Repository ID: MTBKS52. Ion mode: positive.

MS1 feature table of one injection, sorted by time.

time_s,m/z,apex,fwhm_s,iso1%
226,245.187,2.4e1,3,-
226,407.180,2.0e1,4,-
226,733.031,5.1e0,4,-
227,598.599,8.1e0,6,-
227,584.668,3.8e1,3,-
227,600.630,1.4e1,3,-
228,619.107,3.0e1,5,-
228,675.099,2.1e1,5,-
228,318.217,1.8e1,3,-
228,600.117,1.8e1,3,-
228,676.112,1.4e1,3,-
228,1218.221,1.4e1,6,-
228,1184.265,1.3e1,3,-
228,110.017,7.1e0,2,-
228,586.873,1.6e1,3,-
228,1221.178,7.1e0,4,-
229,338.552,3.1e1,6,-
229,114.974,1.1e1,5,-
230,371.224,2.6e1,3,-
230,207.068,9.3e0,5,-
230,596.146,1.6e1,4,-
230,110.022,1.4e1,3,-
230,159.974,9.1e0,3,-
231,605.116,1.8e1,5,-
231,169.973,7.1e0,6,-
232,302.213,1.6e1,3,-
232,600.112,4.2e1,2,-
232,599.611,2.0e1,3,-
233,430.262,6.1e0,5,-
233,548.145,3.2e1,3,-
233,618.080,2.4e1,3,-
233,186.959,1.8e1,6,-
234,724.096,2.5e1,2,-
234,349.149,1.7e1,10,-
234,172.005,8.1e0,5,-
235,524.162,3.9e1,3,-
235,645.163,1.3e1,3,-
235,128.956,2.8e1,3,-
236,627.160,4.6e1,3,-
236,145.932,7.1e0,4,-
237,112.016,1.3e1,7,-
237,114.971,8.1e0,4,-
237,787.218,2.3e1,3,-
237,177.056,1.6e1,4,-
238,112.961,9.3e0,5,-
238,110.019,1.0e1,12,-
239,115.968,1.0e1,6,-
240,582.167,3.7e1,3,-
240,111.017,2.4e1,3,-
241,355.065,4.1e1,3,-
241,159.962,1.1e1,3,-
241,191.145,3.0e1,2,-
241,610.261,1.9e1,4,-
241,100.514,8.1e0,4,-
242,128.954,3.8e1,13,-
242,186.956,2.7e1,7,-
242,357.110,1.0e1,3,-
243,141.965,3.1e1,4,-
243,592.604,3.5e1,2,-
243,1151.270,3.5e1,3,-
243,593.119,2.7e1,3,-
243,416.235,1.9e1,5,-
244,246.193,2.0e1,2,-
245,436.029,3.5e1,4,-
245,1297.204,2.7e1,2,-
245,293.067,3.9e1,4,-
245,114.073,8.1e0,5,-
247,431.099,4.4e1,2,-
249,666.085,1.0e1,5,-
249,145.934,9.7e0,2,-
249,1036.447,5.1e0,2,-
249,593.136,3.2e1,4,-
250,591.607,3.1e1,4,53
250,603.111,2.7e1,3,-
250,1184.234,2.2e1,2,-
250,901.168,1.4e1,3,-
250,112.957,7.1e0,6,-
250,592.110,4.2e1,3,39
250,708.059,1.3e1,3,-
251,580.154,7.9e0,5,-
252,141.962,2.9e1,7,-
252,159.102,2.3e1,3,-
252,607.115,1.1e1,3,-
253,634.218,4.4e1,2,-
253,128.953,3.8e1,7,-
253,169.980,8.8e0,8,-
254,592.251,8.1e0,4,-
254,113.966,4.0e1,3,-
254,593.151,2.2e1,5,-
255,141.960,2.8e1,5,-
255,168.068,2.5e1,3,-
256,115.966,9.4e0,3,-
256,652.103,1.4e1,5,-
257,449.110,3.6e1,4,-
257,533.172,2.8e1,4,-
257,434.112,4.4e1,3,-
257,1245.227,3.7e1,3,-
258,151.039,1.6e1,6,-
258,1060.505,1.3e1,3,-
258,488.105,9.1e0,4,-
259,115.969,1.1e1,7,-
259,141.964,2.4e1,5,-
259,612.169,2.0e1,7,-
260,112.017,1.3e1,8,-
261,114.972,1.1e1,4,-
261,186.959,3.4e1,14,-
262,169.975,1.1e1,6,-
262,149.954,8.1e0,4,-
263,593.143,3.8e1,4,-
263,197.083,3.7e1,4,-
263,756.194,4.3e1,2,-
263,805.195,1.1e1,5,-
264,566.154,4.7e1,4,-
264,755.175,3.3e1,4,-
264,809.188,3.0e1,4,-
264,320.087,2.3e1,2,-
264,421.059,2.2e1,3,-
265,1573.419,4.7e1,2,-
265,647.161,4.4e1,3,41
265,820.190,3.5e1,4,-
265,842.139,2.4e1,3,-
265,413.081,1.0e1,4,-
265,785.194,4.3e1,3,-
265,1465.304,4.2e1,2,-
265,821.215,2.2e1,2,-
265,649.115,1.4e1,5,-
266,676.092,6.6e0,6,-
266,202.087,5.1e0,4,-
267,612.164,1.7e1,7,-
267,130.011,8.1e0,11,-
267,114.965,5.1e0,5,-
268,197.114,8.1e0,3,-
269,737.402,1.8e1,4,-
269,736.743,2.4e1,3,-
269,100.506,1.2e1,6,-
269,616.289,6.1e0,4,-
270,112.956,8.1e0,6,-
270,186.958,3.8e1,3,-
270,802.222,3.4e1,3,-
270,111.983,1.6e1,7,-
270,127.041,1.1e1,4,-
270,156.969,9.1e0,4,-
270,143.957,6.1e0,5,-
271,655.140,1.0e1,5,-
271,523.167,5.1e0,5,-
271,565.164,4.3e1,5,40
271,682.144,2.1e1,4,-
272,626.193,4.3e1,4,-
272,111.020,3.4e1,33,-
273,114.970,1.5e1,10,-
273,211.095,1.5e1,9,-
273,102.016,8.4e0,5,-
274,496.220,4.3e1,3,26
274,147.040,8.4e0,4,-
275,112.961,1.1e1,5,-
275,579.171,2.6e1,5,-
275,788.213,2.1e1,4,-
275,112.016,1.9e1,20,-
275,344.254,1.5e1,2,-
276,156.966,1.1e1,4,-
276,302.211,4.3e1,2,-
276,596.176,2.8e1,6,-
277,577.154,4.2e1,7,-
277,596.165,2.6e1,5,-
277,347.173,4.7e1,4,-
277,158.009,2.0e1,3,-
278,370.247,4.2e1,4,-
278,186.959,2.9e1,5,-
278,363.141,2.7e1,3,-
278,111.979,1.7e1,5,-
278,171.994,1.3e1,4,-
278,141.961,3.5e1,33,-
279,701.188,8.1e0,6,-
279,137.061,3.3e1,3,-
279,359.147,3.2e1,4,-
280,468.245,3.9e1,4,-
280,609.194,3.8e1,5,-
280,789.202,1.7e1,3,-
281,111.987,1.4e1,8,-
281,102.012,7.1e0,6,-
281,289.989,2.6e1,5,-
282,158.004,1.9e1,4,-
282,219.104,9.1e0,4,-
282,115.964,1.4e1,5,-
283,557.166,3.2e1,3,-
283,111.022,3.2e1,4,-
283,316.051,2.5e1,3,-
283,790.126,8.1e0,6,-
284,577.161,4.3e1,3,-
284,177.052,8.5e0,5,-
284,335.035,8.6e0,4,-
285,437.990,2.2e1,4,-
285,114.970,9.1e0,9,-
285,102.014,7.7e0,9,-
286,186.960,4.3e1,20,-
286,832.241,1.2e1,2,-
286,963.252,9.1e0,3,-
287,577.152,4.7e1,7,-
287,677.203,2.7e1,3,-
288,552.217,1.1e1,5,-
